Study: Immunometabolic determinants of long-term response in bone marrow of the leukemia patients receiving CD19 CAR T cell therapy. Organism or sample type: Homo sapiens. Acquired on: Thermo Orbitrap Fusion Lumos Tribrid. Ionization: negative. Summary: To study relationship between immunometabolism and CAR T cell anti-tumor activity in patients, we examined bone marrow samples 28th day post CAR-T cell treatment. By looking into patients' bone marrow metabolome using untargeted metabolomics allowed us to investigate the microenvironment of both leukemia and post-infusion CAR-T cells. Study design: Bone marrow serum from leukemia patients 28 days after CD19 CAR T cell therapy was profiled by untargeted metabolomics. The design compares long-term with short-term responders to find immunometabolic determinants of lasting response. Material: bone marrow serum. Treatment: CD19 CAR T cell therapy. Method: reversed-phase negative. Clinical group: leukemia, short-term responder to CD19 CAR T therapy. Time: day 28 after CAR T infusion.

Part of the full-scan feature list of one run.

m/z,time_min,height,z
417.7838,13.04,2.5e5,-
295.8658,13.04,2.0e5,-
456.8367,13.05,8.3e5,-
306.9094,13.05,8.0e5,-
455.8384,13.05,7.6e5,-
604.7676,13.05,6.6e5,-
334.8237,13.05,5.7e5,-
495.7604,13.05,5.6e5,-
487.7874,13.05,5.0e5,-
634.7008,13.05,5.0e5,1
457.8354,13.05,4.9e5,-
605.7660,13.05,4.4e5,-
606.7648,13.05,4.0e5,1
494.7621,13.05,3.8e5,-
603.7697,13.05,3.5e5,-
243.9091,13.05,3.4e5,-
270.8703,13.05,3.2e5,-
263.9172,13.05,2.7e5,-
288.8367,13.05,2.6e5,-
752.6977,13.05,1.9e5,-
158.9786,13.06,8.9e5,-
347.8300,13.06,5.9e5,-
308.9069,13.06,4.0e5,-
665.6746,13.06,2.5e5,-
562.7502,13.06,2.3e5,-
979.5195,13.06,1.8e5,-
950.4916,13.07,3.0e5,-
977.5064,13.07,2.1e5,1
261.9140,13.08,9.1e5,-
620.7447,13.08,9.0e5,-
621.7429,13.08,7.0e5,-
951.4910,13.08,5.5e5,1
619.7468,13.08,5.5e5,-
364.8427,13.08,2.6e5,-
695.6728,13.08,2.3e5,-
475.8093,13.08,2.0e5,-
696.6715,13.08,1.8e5,-
470.8178,13.09,8.1e5,-
540.8012,13.09,7.8e5,1
539.8034,13.09,6.4e5,-
622.7413,13.09,4.6e5,1
940.1138,13.09,4.1e5,1
538.8055,13.09,2.6e5,-
547.7420,13.09,2.2e5,-
546.7435,13.09,2.2e5,-
602.7717,13.09,2.2e5,-
324.8826,13.10,7.7e5,-
394.8342,13.10,6.9e5,-
146.9612,13.10,6.2e5,-
279.8946,13.10,6.0e5,-
453.8432,13.10,3.8e5,-
348.8282,13.10,3.4e5,-
337.8616,13.10,3.4e5,-
452.8450,13.10,3.1e5,-
137.8924,13.10,2.5e5,-
618.7485,13.10,2.4e5,-
688.7321,13.10,2.2e5,-
689.7307,13.10,1.9e5,-
288.9366,13.10,1.8e5,-
597.0191,13.10,1.8e5,-
345.8342,13.11,1.1e6,-
304.9142,13.11,6.4e5,-
382.8089,13.11,5.6e5,-
390.8730,13.11,4.0e5,-
391.8719,13.11,4.0e5,-
395.8325,13.11,3.3e5,-
139.9081,13.11,2.7e5,-
939.1159,13.11,2.6e5,-
229.9160,13.11,2.6e5,-
381.8108,13.11,2.5e5,-
384.8056,13.11,2.5e5,-
601.7741,13.11,2.4e5,-
921.1427,13.11,2.2e5,-
794.1833,13.12,4.1e5,1
774.2133,13.12,4.1e5,-
859.1727,13.12,3.3e5,-
852.5738,13.12,2.6e5,-
336.8035,13.12,2.4e5,-
922.1424,13.12,2.3e5,1
861.1708,13.12,2.2e5,-
732.1634,13.12,2.2e5,-
763.5121,13.12,1.9e5,-
388.8417,13.12,1.9e5,-
286.9950,13.12,1.8e5,-
242.9435,13.13,2.4e5,-
619.0219,13.13,2.0e5,-
336.9927,13.13,1.9e5,-
521.1834,13.13,1.8e5,-
361.0109,13.13,1.7e5,-
128.9968,13.14,2.0e5,-
855.5952,13.15,1.2e6,1
670.2896,13.15,1.2e6,1
711.2429,13.15,1.1e6,1
793.1836,13.15,1.0e6,-
790.1871,13.15,8.2e5,-
642.2569,13.15,7.3e5,-
742.5398,13.15,7.1e5,-
773.2136,13.15,6.6e5,-
616.3627,13.15,5.7e5,1
850.5604,13.15,5.5e5,1
772.2146,13.15,5.4e5,-
1138.5877,13.15,4.9e5,1
860.1712,13.15,4.2e5,-
1297.8928,13.15,3.7e5,1
582.2354,13.15,3.6e5,-
744.5540,13.15,3.1e5,-
1184.5946,13.15,3.0e5,1
590.3469,13.15,2.9e5,-
768.5550,13.15,2.6e5,1
355.0201,13.15,2.6e5,-
826.5599,13.15,2.6e5,-
383.8074,13.15,2.2e5,-
461.0065,13.15,2.2e5,-
188.9980,13.15,2.2e5,-
152.9968,13.15,2.1e5,-
214.9937,13.15,2.1e5,-
731.1649,13.15,2.0e5,-
353.0044,13.15,1.9e5,-
858.1737,13.15,1.8e5,-
758.2452,13.15,1.8e5,-
387.0263,13.15,1.8e5,-
343.9948,13.16,9.3e5,1
583.2336,13.16,6.5e5,1
352.8654,13.16,5.0e5,-
351.8675,13.16,3.5e5,-
654.3122,13.16,3.1e5,-
273.0166,13.16,2.2e5,-
839.6007,13.16,2.0e5,-
1165.6207,13.16,1.9e5,-
841.2017,13.16,1.9e5,-
1137.5886,13.16,1.9e5,-
880.6056,13.16,1.8e5,-
173.0455,13.17,5.7e5,-
762.5081,13.17,3.4e5,-
1183.5948,13.17,2.3e5,-
447.0280,13.17,2.2e5,-
262.9945,13.17,2.0e5,-
203.9367,13.18,4.1e5,-
145.9417,13.18,3.0e5,-
757.2447,13.18,2.1e5,-
383.0144,13.18,2.0e5,-
131.0350,13.18,1.8e5,-
178.2951,13.19,9.0e5,-
824.5451,13.19,3.3e5,1
776.5457,13.19,2.2e5,-
870.5478,13.19,2.2e5,1
345.1557,13.19,1.9e5,-
135.0858,13.19,1.8e5,-
612.2616,13.20,1.1e6,1
362.8754,13.20,7.5e5,1
806.5824,13.20,4.6e5,-
135.0825,13.20,2.8e5,-
324.8707,13.20,2.5e5,-
756.2473,13.20,2.3e5,-
329.9018,13.20,2.2e5,-
816.5764,13.20,2.1e5,-
161.0456,13.20,1.9e5,-
745.5514,13.21,1.2e6,1
727.2648,13.21,7.3e5,1
710.2441,13.21,6.8e5,-
285.9893,13.21,6.3e5,-
481.2579,13.21,5.5e5,1
719.5351,13.21,5.1e5,1
564.3308,13.21,4.9e5,-
457.2368,13.21,4.2e5,1
224.0619,13.21,4.2e5,-
238.0774,13.21,4.0e5,-
838.5967,13.21,3.9e5,-
245.1030,13.21,3.8e5,-
569.3636,13.21,3.4e5,-
738.2761,13.21,3.4e5,-
878.5918,13.21,3.3e5,-
464.3149,13.21,3.2e5,-
812.5813,13.21,3.1e5,-
231.0874,13.21,3.0e5,-
215.0924,13.21,3.0e5,-
770.5700,13.21,2.9e5,-
802.1940,13.21,2.5e5,1
508.3411,13.21,2.5e5,-
788.1875,13.21,2.2e5,-
685.5295,13.21,2.1e5,-
379.0017,13.21,2.0e5,-
287.1135,13.21,1.9e5,-
289.0111,13.21,1.8e5,-
361.8898,13.21,1.8e5,-
187.9418,13.22,9.8e5,-
681.2592,13.22,8.0e5,1
1103.6505,13.22,4.0e5,1
157.9313,13.22,2.9e5,-
323.8729,13.22,2.9e5,-
749.2466,13.22,2.7e5,-
276.9917,13.22,2.1e5,-
1025.6344,13.22,1.9e5,-
598.2901,13.22,1.9e5,-
778.2312,13.22,1.8e5,-
779.2306,13.22,1.8e5,-
743.5432,13.23,3.7e5,-
584.3572,13.23,3.1e5,-
621.2378,13.23,1.8e5,-
676.3061,13.24,3.6e5,1
